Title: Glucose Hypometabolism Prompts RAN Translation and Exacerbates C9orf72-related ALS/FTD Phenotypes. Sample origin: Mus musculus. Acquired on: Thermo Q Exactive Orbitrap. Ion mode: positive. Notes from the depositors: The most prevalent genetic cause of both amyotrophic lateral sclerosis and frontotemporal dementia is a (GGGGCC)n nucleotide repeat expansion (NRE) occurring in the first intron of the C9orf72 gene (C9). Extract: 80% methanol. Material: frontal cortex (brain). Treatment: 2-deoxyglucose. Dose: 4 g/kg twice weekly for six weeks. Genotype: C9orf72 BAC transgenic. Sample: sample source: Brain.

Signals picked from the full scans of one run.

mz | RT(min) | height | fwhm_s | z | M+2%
271.053 | 14.57 | 4.1e4 | 10 | - | -
212.105 | 14.59 | 3.7e4 | 18 | - | -
205.104 | 14.62 | 2.6e5 | 21 | - | -
133.080 | 14.62 | 1.9e5 | 8 | 1 | -
145.072 | 14.62 | 7.1e4 | 22 | - | -
308.019 | 14.62 | 6.6e4 | 13 | - | -
147.072 | 14.64 | 4.1e4 | 20 | - | -
152.056 | 14.66 | 3.6e4 | 29 | - | -
606.082 | 14.68 | 2.5e5 | 14 | 1 | -
466.012 | 14.68 | 8.8e4 | 20 | - | -
131.081 | 14.72 | 8.8e4 | 351 | - | -
338.029 | 14.75 | 4.5e5 | 14 | 1 | 5
194.048 | 14.75 | 1.1e5 | 13 | - | -
142.938 | 14.75 | 6.8e4 | 16 | - | -
360.011 | 14.75 | 5.0e4 | 14 | - | -
212.105 | 14.75 | 4.6e4 | 9 | - | -
183.964 | 14.77 | 6.9e4 | 14 | - | -
164.920 | 14.79 | 3.7e4 | 16 | - | -
74.096 | 14.88 | 5.0e5 | 367 | - | -
536.163 | 14.88 | 3.3e5 | 5 | 1 | 29
102.091 | 14.88 | 3.1e5 | 5 | - | -
391.282 | 14.88 | 3.1e5 | 5 | 1 | -
136.021 | 14.88 | 2.5e5 | 5 | - | -
610.182 | 14.88 | 1.7e5 | 5 | 1 | -
213.159 | 14.88 | 1.5e5 | 5 | - | -
199.180 | 14.88 | 1.4e5 | 195 | - | -
140.001 | 14.88 | 1.1e5 | 12 | - | -
253.179 | 14.88 | 9.1e4 | 25 | - | -
228.231 | 14.88 | 8.9e4 | 51 | - | -
186.185 | 14.88 | 8.1e4 | 267 | - | -
684.200 | 14.88 | 8.0e4 | 5 | 1 | -
219.174 | 14.88 | 6.5e4 | 8 | - | -
248.075 | 14.88 | 5.7e4 | 12 | - | -
149.023 | 14.88 | 5.3e4 | 5 | - | -
234.133 | 14.88 | 4.4e4 | 315 | - | -
201.123 | 14.88 | 4.4e4 | 9 | - | -
304.247 | 14.88 | 3.9e4 | 288 | - | -
295.058 | 14.92 | 6.5e4 | 11 | - | -
163.125 | 14.92 | 3.6e4 | 34 | - | -
150.054 | 14.94 | 9.6e4 | 316 | - | -
174.123 | 14.94 | 5.5e4 | 16 | - | -
742.199 | 14.94 | 4.0e4 | 17 | - | -
689.119 | 14.94 | 3.7e4 | 12 | - | -
325.159 | 14.97 | 5.2e4 | 18 | - | -
247.150 | 15.01 | 6.5e4 | 18 | - | -
147.105 | 15.03 | 6.7e4 | 13 | - | -
147.106 | 15.07 | 1.1e5 | 10 | - | -
364.200 | 15.07 | 4.3e4 | 13 | 2 | -
126.102 | 15.07 | 4.1e4 | 197 | - | -
322.184 | 15.09 | 7.3e4 | 19 | - | -
232.164 | 15.12 | 1.2e5 | 15 | - | -
212.086 | 15.12 | 5.6e4 | 23 | - | -
270.147 | 15.12 | 5.3e4 | 28 | - | -
252.647 | 15.12 | 3.9e4 | 13 | - | -
129.102 | 15.14 | 2.2e5 | 20 | 1 | -
148.109 | 15.14 | 1.8e5 | 15 | - | -
191.076 | 15.14 | 1.5e5 | 13 | - | -
169.094 | 15.14 | 1.2e5 | 15 | - | -
84.081 | 15.16 | 1.7e5 | 22 | - | -
250.037 | 15.16 | 1.5e5 | 18 | - | -
527.032 | 15.16 | 6.6e4 | 14 | - | -
360.068 | 15.18 | 1.1e5 | 13 | - | -
227.085 | 15.18 | 3.7e4 | 21 | - | -
147.117 | 15.20 | 8.1e4 | 19 | - | -
74.071 | 15.20 | 7.5e4 | 48 | - | -
212.104 | 15.20 | 4.4e4 | 17 | - | -
152.099 | 15.20 | 3.6e4 | 226 | - | -
194.117 | 15.22 | 2.0e5 | 370 | - | -
184.096 | 15.22 | 3.9e4 | 298 | - | -
155.081 | 15.24 | 8.7e4 | 355 | - | -
250.050 | 15.24 | 8.0e4 | 27 | - | -
406.144 | 15.24 | 6.8e4 | 19 | - | -
212.085 | 15.26 | 4.9e4 | 74 | - | -
163.125 | 15.26 | 3.6e4 | 22 | - | -
313.033 | 15.29 | 4.5e4 | 19 | - | -
222.054 | 15.31 | 4.5e5 | 277 | 1 | -
236.997 | 15.31 | 3.0e5 | 21 | 1 | -
306.074 | 15.31 | 1.3e5 | 11 | - | -
200.022 | 15.31 | 8.3e4 | 166 | - | -
165.050 | 15.31 | 6.3e4 | 279 | - | -
210.060 | 15.33 | 9.4e4 | 11 | - | -
230.989 | 15.33 | 8.3e4 | 11 | - | -
256.042 | 15.33 | 8.2e4 | 13 | - | -
316.050 | 15.33 | 5.5e4 | 18 | - | -
117.065 | 15.33 | 4.7e4 | 350 | - | -
261.120 | 15.33 | 4.4e4 | 15 | - | -
212.105 | 15.33 | 4.3e4 | 11 | - | -
100.112 | 15.35 | 7.8e4 | 306 | - | -
199.038 | 15.35 | 6.5e4 | 270 | - | -
252.971 | 15.35 | 4.5e4 | 24 | - | -
195.122 | 15.39 | 2.2e5 | 87 | - | -
128.070 | 15.39 | 1.7e5 | 367 | - | -
113.071 | 15.39 | 9.6e4 | 358 | - | -
239.127 | 15.39 | 4.5e4 | 322 | - | -
163.139 | 15.39 | 3.6e4 | 16 | - | -
212.148 | 15.41 | 6.1e4 | 74 | - | -
424.100 | 15.47 | 2.1e5 | 14 | 1 | -
162.054 | 15.50 | 3.7e4 | 284 | - | -
175.112 | 15.52 | 3.8e5 | 18 | - | -
152.047 | 15.52 | 3.5e4 | 258 | - | -
115.094 | 15.54 | 1.1e5 | 369 | - | -
70.065 | 15.54 | 5.6e4 | 24 | - | -
117.077 | 15.54 | 5.4e4 | 26 | - | -
130.589 | 15.56 | 6.4e4 | 15 | - | -
122.076 | 15.56 | 4.7e4 | 11 | - | -
290.268 | 15.56 | 4.3e4 | 319 | - | -
252.162 | 15.56 | 4.2e4 | 9 | - | -
157.133 | 15.56 | 4.2e4 | 358 | - | -
166.049 | 15.56 | 3.7e4 | 205 | - | -
158.092 | 15.58 | 4.0e5 | 23 | 1 | -
130.097 | 15.58 | 3.3e5 | 26 | - | -
486.061 | 15.58 | 1.5e5 | 14 | 1 | -
157.108 | 15.58 | 4.6e4 | 20 | - | -
508.043 | 15.58 | 4.5e4 | 11 | - | -
304.174 | 15.58 | 3.9e4 | 244 | - | -
150.091 | 15.58 | 3.6e4 | 318 | - | -
197.100 | 15.60 | 2.8e5 | 18 | - | -
219.082 | 15.60 | 8.0e4 | 19 | - | -
638.190 | 15.60 | 3.8e4 | 11 | - | -
386.205 | 15.62 | 2.6e5 | 18 | 1 | -
175.106 | 15.62 | 7.6e4 | 18 | - | -
89.059 | 15.62 | 6.8e4 | 351 | - | -
146.081 | 15.62 | 6.6e4 | 357 | - | -
175.108 | 15.64 | 1.5e5 | 26 | - | -
260.171 | 15.64 | 8.8e4 | 19 | - | -
152.070 | 15.66 | 1.3e5 | 351 | - | -
640.043 | 15.66 | 6.5e4 | 13 | - | -
156.101 | 15.66 | 4.9e4 | 302 | - | -
175.100 | 15.68 | 3.5e4 | 20 | - | -
142.122 | 15.70 | 2.3e5 | 374 | - | -
322.991 | 15.70 | 9.2e4 | 11 | - | -
175.103 | 15.70 | 6.3e4 | 18 | - | -
340.018 | 15.73 | 4.7e5 | 11 | 1 | -
327.007 | 15.73 | 1.6e5 | 361 | - | -
344.973 | 15.73 | 7.2e4 | 10 | - | -
206.077 | 15.73 | 3.9e4 | 121 | - | -
175.127 | 15.75 | 2.5e5 | 13 | - | -
107.070 | 15.75 | 2.4e5 | 375 | - | -
175.112 | 15.75 | 2.3e5 | 10 | - | -
185.164 | 15.75 | 1.1e5 | 371 | - | -
185.091 | 15.75 | 4.4e4 | 327 | - | -
175.130 | 15.77 | 7.6e4 | 29 | - | -
163.139 | 15.77 | 3.5e4 | 22 | - | -
165.102 | 15.79 | 3.8e4 | 183 | - | -
189.134 | 15.81 | 2.7e5 | 24 | 1 | -
90.091 | 15.83 | 1.9e5 | 374 | - | -
143.081 | 15.83 | 7.6e4 | 308 | - | -
175.132 | 15.83 | 4.8e4 | 33 | - | -
169.097 | 15.85 | 5.3e4 | 139 | - | -
89.071 | 15.85 | 4.0e4 | 326 | - | -
341.002 | 15.90 | 1.4e5 | 18 | - | -
362.984 | 15.90 | 3.8e4 | 19 | - | -
358.028 | 15.92 | 1.1e5 | 17 | - | -
127.097 | 15.94 | 1.1e5 | 31 | - | -
173.103 | 15.98 | 6.9e4 | 35 | - | -
180.101 | 15.98 | 3.6e4 | 318 | - | -
116.081 | 16.03 | 1.3e5 | 39 | - | -
406.144 | 16.03 | 9.5e4 | 13 | - | -
153.102 | 16.05 | 3.7e4 | 326 | - | -
598.066 | 16.13 | 5.3e4 | 14 | - | -
98.060 | 16.16 | 3.6e4 | 187 | - | -
114.055 | 16.18 | 8.7e4 | 324 | - | -
163.125 | 16.18 | 3.9e4 | 59 | - | -
188.175 | 16.22 | 9.5e4 | 131 | - | -
204.119 | 16.35 | 2.6e5 | 32 | 1 | -
128.081 | 16.35 | 7.9e4 | 161 | - | -
149.059 | 16.35 | 5.4e4 | 318 | - | -
113.090 | 16.38 | 4.1e4 | 189 | - | -
183.974 | 16.40 | 5.5e4 | 109 | - | -
208.129 | 16.40 | 4.3e4 | 20 | - | -
220.925 | 16.49 | 4.8e4 | 109 | - | -
142.948 | 16.58 | 1.3e5 | 111 | - | -
173.114 | 16.62 | 3.9e4 | 36 | - | -
172.096 | 16.71 | 4.4e4 | 324 | - | -
322.909 | 16.71 | 4.1e4 | 104 | - | -
161.070 | 16.84 | 4.4e4 | 327 | - | -
250.050 | 16.95 | 1.2e5 | 46 | - | -
236.072 | 17.00 | 5.9e4 | 31 | - | -
235.080 | 17.02 | 8.5e4 | 31 | - | -
261.120 | 17.04 | 7.5e4 | 75 | - | -
124.039 | 17.09 | 1.1e5 | 369 | - | -
293.988 | 17.09 | 5.1e4 | 122 | - | -
227.060 | 17.11 | 2.6e5 | 130 | - | -
298.943 | 17.11 | 5.2e4 | 87 | - | -
262.981 | 17.11 | 3.9e4 | 87 | - | -
104.992 | 17.13 | 7.4e4 | 95 | - | -
144.927 | 17.13 | 5.8e4 | 93 | - | -
186.995 | 17.13 | 4.0e4 | 87 | - | -
405.198 | 17.18 | 7.5e4 | 81 | - | -
166.113 | 17.20 | 5.0e4 | 27 | - | -
351.936 | 17.22 | 4.5e4 | 105 | - | -
128.953 | 17.25 | 4.4e5 | 85 | - | -
168.945 | 17.25 | 6.1e4 | 78 | - | -
135.101 | 17.27 | 4.4e4 | 143 | - | -
374.902 | 17.27 | 4.2e4 | 80 | - | -
94.065 | 17.29 | 3.9e4 | 324 | - | -
162.034 | 17.31 | 6.8e4 | 88 | - | -
186.033 | 17.33 | 3.0e5 | 130 | - | -
164.929 | 17.33 | 1.0e5 | 97 | - | -
222.004 | 17.33 | 6.6e4 | 109 | - | -
